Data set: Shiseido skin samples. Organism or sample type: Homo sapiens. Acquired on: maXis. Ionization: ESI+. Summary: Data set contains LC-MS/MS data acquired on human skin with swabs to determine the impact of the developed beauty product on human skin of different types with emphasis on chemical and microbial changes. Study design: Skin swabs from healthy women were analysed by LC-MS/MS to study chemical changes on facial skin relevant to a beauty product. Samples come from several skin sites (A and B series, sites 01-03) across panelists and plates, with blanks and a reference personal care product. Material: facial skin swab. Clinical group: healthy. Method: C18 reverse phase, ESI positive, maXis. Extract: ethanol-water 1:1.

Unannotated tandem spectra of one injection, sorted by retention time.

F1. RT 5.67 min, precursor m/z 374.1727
217.0228 11
245.0776 12
255.1580 10
255.8264 15
264.8410 13
269.2745 13
273.0951 13
273.8489 12
287.0876 14
312.3653 11
315.1430 19
331.1998 12
333.1435 17
337.1312 9
351.1548 100
351.4179 10
352.1514 25
355.1385 14
355.2150 10
367.9052 16
369.1772 33
371.1743 12

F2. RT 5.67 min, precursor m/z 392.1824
164.0232 16
225.1127 19
259.0867 13
276.1498 12
315.1257 29
316.8471 13
333.1390 35
334.1387 22
351.1467 100
352.1574 29
355.1367 19
369.1673 39
369.6711 12
370.1762 11
371.1525 15
373.0013 20
374.1647 24
375.2715 16
379.4094 12
387.1653 39
388.1789 16
390.2278 13

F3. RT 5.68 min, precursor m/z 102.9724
84.9616 100
88.0231 37
90.5240 2
97.5304 11
102.9706 20

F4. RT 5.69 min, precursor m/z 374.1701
108.0895 13
145.0037 13
187.0821 11
204.1402 12
256.1372 10
268.2625 13
269.1840 16
296.0958 20
333.1370 43
336.1404 11
338.1732 14
351.1539 100
351.2089 14
352.1513 37
355.1422 24
356.3933 13
367.8878 15
369.1715 41
369.2159 11
370.1071 16
370.1627 15
371.2184 15

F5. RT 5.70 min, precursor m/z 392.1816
274.1138 13
277.0892 15
306.1905 15
315.2678 12
316.8540 14
317.1405 14
333.1476 13
343.0593 14
351.1472 100
352.1539 22
355.8755 16
368.1136 12
369.1620 40
370.1697 23
374.3268 12
374.4406 12
382.8984 15
383.0629 14
387.1793 19
389.9968 16
390.1400 13
392.1830 18

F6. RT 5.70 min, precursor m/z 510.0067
109.1055 33
125.0945 35
223.1238 26
232.9326 28
320.8703 26
338.1699 31
344.0125 32
368.8730 34
368.9872 35
370.2317 31
380.2291 33
381.9050 38
413.3276 48
440.2619 34
454.3160 34
473.2675 26
483.8653 45
498.4844 40
498.9845 34
507.5021 100
507.8235 35
508.0028 52

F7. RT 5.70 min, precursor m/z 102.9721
84.9595 100
88.0227 32
97.0298 14

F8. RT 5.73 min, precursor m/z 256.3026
151.1353 4
152.0396 4
218.9546 3
226.9452 5
234.9257 12
237.9282 9
239.1762 6
256.2995 100

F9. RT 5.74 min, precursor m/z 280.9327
157.9246 100
177.1131 32
179.0002 8
202.9460 5
204.9145 38
204.9495 47
207.1744 18
211.9550 34
212.9546 38
215.8878 33
219.9243 48
226.8801 36
230.9239 40
230.9560 27
234.9012 24
250.9355 32
260.9385 50
261.9087 44
268.9588 34
270.9107 39
270.9489 20
277.9107 38

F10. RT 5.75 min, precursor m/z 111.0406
82.0211 55
87.0078 41
87.0939 17
88.0263 100
91.0271 41
92.9996 29
97.0298 80
100.0319 45
101.0100 32

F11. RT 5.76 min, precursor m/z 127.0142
84.9631 100
95.0264 21
118.0073 93
127.0120 14

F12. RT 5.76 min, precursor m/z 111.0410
79.0060 27
79.0207 49
87.0023 33
88.0223 37
90.0127 24
91.0284 30
92.9415 29
97.0301 100

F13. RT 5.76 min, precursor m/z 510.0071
132.0717 24
191.1293 24
207.0011 28
300.8840 22
316.8633 32
328.1621 20
334.8794 24
340.6731 28
391.1948 20
395.4787 25
418.7886 21
438.7144 20
452.3942 27
478.8038 28
484.2820 22
498.4983 20
498.9975 41
500.8091 22
507.2305 32
507.5019 100
507.5427 23
508.0036 22

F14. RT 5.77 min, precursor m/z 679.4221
137.0924 60
240.2323 71
253.0824 71
279.0497 71
282.8558 60
312.1567 60
369.1425 59
415.1528 47
429.3345 60
435.7740 53
450.7830 68
480.8740 47
507.8167 51
551.2874 49
552.7722 76
564.9224 47
578.2742 49
583.0030 66
607.8063 100
609.7895 49
647.0637 49
663.4006 47

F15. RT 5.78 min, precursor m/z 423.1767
222.9751 7
258.9960 4
295.9845 3
320.3022 6
351.1324 12
351.3451 2
361.2950 2
369.1401 15
376.8732 3
387.0087 2
387.1547 13
387.3233 4
388.1594 7
392.1401 2
399.1532 2
405.1614 87
405.3719 4
406.1675 16
406.4698 3
407.1693 7
413.7343 2
423.1721 100

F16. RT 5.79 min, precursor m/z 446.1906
179.9930 19
265.0197 20
271.9217 34
300.9048 26
334.8623 17
371.9786 18
374.8127 23
387.1561 25
399.3596 23
402.0412 24
405.1609 81
406.1758 22
415.0547 18
421.1488 21
421.7089 25
423.1707 100
424.1707 17
426.1362 18
428.1753 52
428.8376 18
429.1894 35
430.1768 35

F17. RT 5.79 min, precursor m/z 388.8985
154.0231 33
205.9238 40
262.9203 36
269.2445 51
269.9165 40
311.3631 36
312.1658 50
330.0190 38
332.8552 42
338.8808 39
350.0523 33
361.8728 35
367.1388 45
368.8783 79
369.0128 38
369.3228 37
370.1568 37
370.8844 71
385.1816 33
387.0191 40
387.2661 35
388.8959 100

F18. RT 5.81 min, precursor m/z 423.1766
141.0028 3
172.9418 3
222.9766 5
265.1408 3
277.0078 6
318.2761 4
319.2762 3
351.1288 6
363.3321 13
369.1432 4
387.1515 13
388.1516 5
396.3569 3
405.1604 64
405.4644 4
406.1667 24
406.4374 4
407.1607 5
416.2485 4
421.3366 45
421.4287 3
423.1721 100

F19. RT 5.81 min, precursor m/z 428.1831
129.0883 17
222.9782 18
301.1370 13
308.9001 16
331.3868 12
337.3271 15
341.1816 13
351.1312 34
366.8572 16
368.8763 12
369.1462 33
387.1456 12
390.3549 16
399.8711 20
405.1629 88
406.1656 16
409.1465 15
410.1552 12
419.2598 15
423.1739 100
424.1740 47
428.1791 36

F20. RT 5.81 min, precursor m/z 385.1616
95.0835 17
203.0252 16
225.1581 16
239.9320 16
241.1559 37
243.1641 44
256.8820 19
269.1795 24
287.1873 72
305.1992 26
312.1830 19
330.3780 17
335.1532 17
337.0237 15
339.1271 18
349.1336 26
367.1463 100
367.3415 21
368.1551 30
369.1385 27
379.0049 18
385.1597 86

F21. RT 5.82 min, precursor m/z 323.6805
146.9939 34
187.0209 29
189.0045 61
199.7675 11
201.0113 24
219.0167 45
246.1398 34
247.8687 9
258.1239 35
279.0361 33
282.2941 22
292.9026 29
293.9005 29
303.1673 43
312.1720 100
312.6888 8

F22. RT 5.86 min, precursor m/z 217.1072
97.9922 7
110.1053 6
139.9970 7
148.9348 7
157.0080 10
176.0904 14
192.9875 5
200.9461 12
202.9497 2
210.9803 7
217.1059 100

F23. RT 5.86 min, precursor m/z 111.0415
87.0020 47
88.0242 100
92.9875 25
97.0295 38
105.0146 31

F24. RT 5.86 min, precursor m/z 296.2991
90.9772 29
212.9175 19
214.9178 9
259.9235 24
266.0895 10
270.9265 27
273.2115 12
273.3101 8
276.9434 27
278.8885 36
296.2979 100

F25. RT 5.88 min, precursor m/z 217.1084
152.9534 11
157.0881 10
172.9133 12
176.1540 3
184.0341 6
194.1160 8
198.9578 13
217.1056 100

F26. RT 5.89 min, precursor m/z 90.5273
79.0184 45
81.5223 18
85.5177 7
88.0246 100

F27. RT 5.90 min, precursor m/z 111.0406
87.0093 68
88.0267 95
91.0267 100
97.0289 44

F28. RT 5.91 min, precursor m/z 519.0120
180.0872 16
249.1675 13
313.2746 16
330.8580 16
333.8598 13
387.0365 18
395.4812 13
404.4893 14
430.3664 19
459.2502 34
472.8600 14
476.9740 16
492.5692 12
498.4958 16
500.5111 13
502.0201 14
507.4954 83
508.0163 18
513.2490 13
515.8358 18
516.2999 14
517.3333 100

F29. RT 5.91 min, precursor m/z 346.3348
136.0078 17
147.0315 22
206.8798 13
207.0177 15
216.1260 15
249.1164 11
262.0319 15
292.8349 14
292.9131 9
298.3094 9
299.3168 12
299.8993 13
308.1619 11
308.9007 9
309.9086 8
311.1933 12
312.1672 10
312.6635 15
326.9112 12
327.2158 13
328.3953 19
346.3316 100

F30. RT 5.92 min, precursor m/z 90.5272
82.0254 27
85.3839 3
88.0236 100
88.5238 7

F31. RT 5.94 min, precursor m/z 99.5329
79.0209 27
79.0907 3
82.0114 14
88.0227 100
97.0302 4

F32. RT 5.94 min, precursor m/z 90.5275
79.0170 60
87.9988 29
88.0245 100
88.1192 8

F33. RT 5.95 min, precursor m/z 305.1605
216.1181 10
235.9250 11
249.9009 13
261.8830 7
263.0782 8
271.9211 11
278.0081 9
285.1599 11
288.9275 7
290.1345 10
301.6736 18
305.1563 100

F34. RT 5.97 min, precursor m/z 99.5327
79.0176 24
88.0236 100
91.0229 18
97.0079 19
97.0264 61
98.0310 5

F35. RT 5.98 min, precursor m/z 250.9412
136.0581 38
170.9346 23
176.9336 31
191.9474 29
200.9478 38
209.0254 15
212.9215 37
214.9179 61
219.9444 35
226.9371 34
227.0242 19
227.9595 21
231.9253 45
234.9526 73
235.0744 33
239.9378 95
240.1313 45
241.1624 33
241.9334 12
243.1462 35
246.0700 25
250.9424 100

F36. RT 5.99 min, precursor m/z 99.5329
79.0170 22
88.0250 100
89.0273 13
97.0290 52

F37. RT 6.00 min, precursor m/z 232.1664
147.1169 22
177.0043 16
190.0805 21
192.9552 22
197.1106 20
202.1034 19
205.0548 27
205.1193 6
205.8330 9
212.9198 13
222.0901 24
228.2800 5
232.1637 100

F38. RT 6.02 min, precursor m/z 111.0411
90.5270 80
99.5332 100
100.5361 46

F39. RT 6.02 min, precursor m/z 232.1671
109.0916 48
177.1708 47
188.9038 19
208.9577 43
212.9316 100
216.1098 39

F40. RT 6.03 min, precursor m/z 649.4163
133.0887 7
237.1477 11
285.8997 7
296.3299 11
310.9196 11
350.3980 10
382.3431 10
393.2503 9
399.8447 9
420.8262 12
446.6774 8
449.3292 7
461.8056 8
489.3086 7
543.5325 7
610.7486 9
620.7801 8
625.0866 10
642.3680 11
646.5713 9
647.4272 8
649.4125 100

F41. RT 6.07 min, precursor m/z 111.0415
79.0187 42
88.0253 60
90.5272 84
91.5281 25
99.5321 100
100.5169 17
108.5387 78

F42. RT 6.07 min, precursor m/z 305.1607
231.1448 97
249.9046 31
275.2468 61
284.9001 76
286.9371 71
298.8960 100

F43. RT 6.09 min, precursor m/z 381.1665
208.9588 19
214.0521 19
241.1472 33
277.0764 25
279.1835 32
301.2060 100
303.2339 15
313.3260 30
319.2193 46
321.2470 15
322.3028 22
337.2270 19
342.3709 24
352.8739 28
353.2500 17
354.8724 33
363.1577 17
373.1945 22
375.3419 33
377.1631 25
379.2571 17
381.1656 75

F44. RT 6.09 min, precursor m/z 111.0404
91.0266 90
97.0354 82
97.9192 68
100.0277 100

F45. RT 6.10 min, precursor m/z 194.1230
89.0578 25
134.9447 22
157.0275 18
157.9222 20
158.9751 20
171.9837 6
176.9830 100
178.9822 28
188.9766 21

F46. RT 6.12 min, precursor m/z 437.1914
117.0913 4
207.0952 4
222.9766 5
277.1044 4
287.1833 5
331.2118 7
349.8996 4
365.1437 8
368.8883 4
375.2462 6
378.2601 4
380.8315 4
382.8577 4
383.1548 16
399.1055 4
401.1605 4
415.1408 5
419.1764 63
420.1779 33
421.1728 5
421.9626 4
437.1873 100

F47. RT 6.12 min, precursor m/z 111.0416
79.0200 100
92.9482 20
100.0300 41

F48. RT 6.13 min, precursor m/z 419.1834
223.0156 5
263.9170 5
266.8565 4
276.9973 4
283.9525 4
293.8702 4
294.8354 4
319.1371 4
324.7201 4
327.8810 4
334.9858 4
335.2753 5
341.2650 13
365.1398 11
383.1554 20
384.1684 6
385.8369 4
400.8591 6
401.1714 10
409.2220 6
416.7235 5
419.1790 100

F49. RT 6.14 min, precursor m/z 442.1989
142.9387 10
197.0110 15
240.9878 9
258.9957 10
262.1450 10
267.9189 12
294.0693 9
305.1152 11
327.8726 13
337.6837 10
340.9267 10
363.2564 11
365.1428 13
381.2817 34
383.1517 9
401.1675 26
405.1573 9
407.6941 12
419.1805 100
420.1816 15
437.1874 47
438.1969 11

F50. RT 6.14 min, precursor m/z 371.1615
117.9959 11
154.9336 8
183.1241 7
203.1807 10
227.0726 6
240.2334 6
269.2675 6
280.9258 9
282.2870 6
283.0925 10
283.2570 4
290.8935 11
325.0287 12
328.8469 9
351.1489 6
351.8393 12
366.8759 8
368.8769 5
368.9093 6
369.1570 6
369.2193 29
371.1630 100

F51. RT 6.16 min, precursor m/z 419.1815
183.9014 5
198.1285 4
222.0578 4
223.9750 4
240.9852 6
256.0841 5
258.9914 12
276.9986 10
285.0797 4
297.0501 4
310.0364 4
323.3849 4
357.1993 5
360.2520 4
365.1546 8
382.9853 4
383.1541 27
383.2054 5
389.3425 5
401.1670 5
403.1964 7
419.1762 100

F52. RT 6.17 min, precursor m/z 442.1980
89.0622 12
111.0804 11
123.1168 10
159.1084 14
258.9941 11
295.0199 11
322.0247 12
365.1534 11
366.8797 16
381.2747 41
382.2757 20
383.1564 13
387.1466 17
388.8191 13
398.7280 14
401.1586 21
419.1749 100
420.1880 13
421.1794 11
437.1895 67
440.1507 11
442.1926 49

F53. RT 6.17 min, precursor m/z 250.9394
84.9576 22
140.9223 21
158.9463 10
174.8878 6
193.0829 19
200.9502 31
211.9517 30
222.9355 31
226.9346 34
231.1387 25
232.9272 46
234.9572 37
239.9299 26
250.9360 100

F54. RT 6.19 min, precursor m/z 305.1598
204.8780 12
223.1138 5
227.1059 17
235.0331 13
253.2052 9
254.9145 10
262.9219 14
266.8910 13
270.8392 5
276.9099 4
288.9226 8
299.9066 8
301.9439 5
303.1391 6
303.1930 7
305.1558 100

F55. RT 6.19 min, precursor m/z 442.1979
138.1369 19
263.8850 26
277.0040 35
311.8318 24
327.0127 23
337.1011 22
363.3107 50
365.1414 50
366.1434 36
381.2726 26
383.1550 22
383.3011 23
395.8690 22
401.1710 40
401.2066 28
419.1783 100
420.1861 43
421.7369 24
423.1749 27
437.1783 87
440.2199 24
442.1991 67

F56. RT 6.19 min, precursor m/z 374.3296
240.2353 8
243.8683 5
245.0719 4
267.0840 3
282.8455 8
283.2631 100
284.2622 22
285.1647 3
288.8966 4
294.9568 5
372.0742 4
372.1644 2
372.3477 78

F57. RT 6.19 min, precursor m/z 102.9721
79.0169 58
84.9595 100
97.0258 74
102.9695 29

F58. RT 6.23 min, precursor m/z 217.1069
174.9682 9
191.1317 8
201.1895 11
205.0114 1
217.1064 100

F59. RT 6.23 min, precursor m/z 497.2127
169.0916 10
192.9449 18
210.9614 15
236.9451 12
257.1086 20
275.1208 12
293.1263 39
303.1087 25
317.1317 10
321.1198 11
323.0860 27
331.3757 10
351.1967 11
403.0942 15
404.1133 13
409.8760 10
415.2329 10
417.4595 11
459.8217 12
476.2653 10
479.1996 12
497.2131 100

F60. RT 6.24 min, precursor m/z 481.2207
97.0661 27
128.1196 18
147.1190 19
161.1156 25
170.0946 19
224.0891 30
261.1707 36
278.1684 20
287.1973 17
294.1345 22
312.8462 26
330.8909 24
336.9265 17
378.8456 18
396.1900 24
401.2561 36
404.8523 18
416.2122 22
426.8341 18
428.8560 20
461.8666 26
481.2158 100
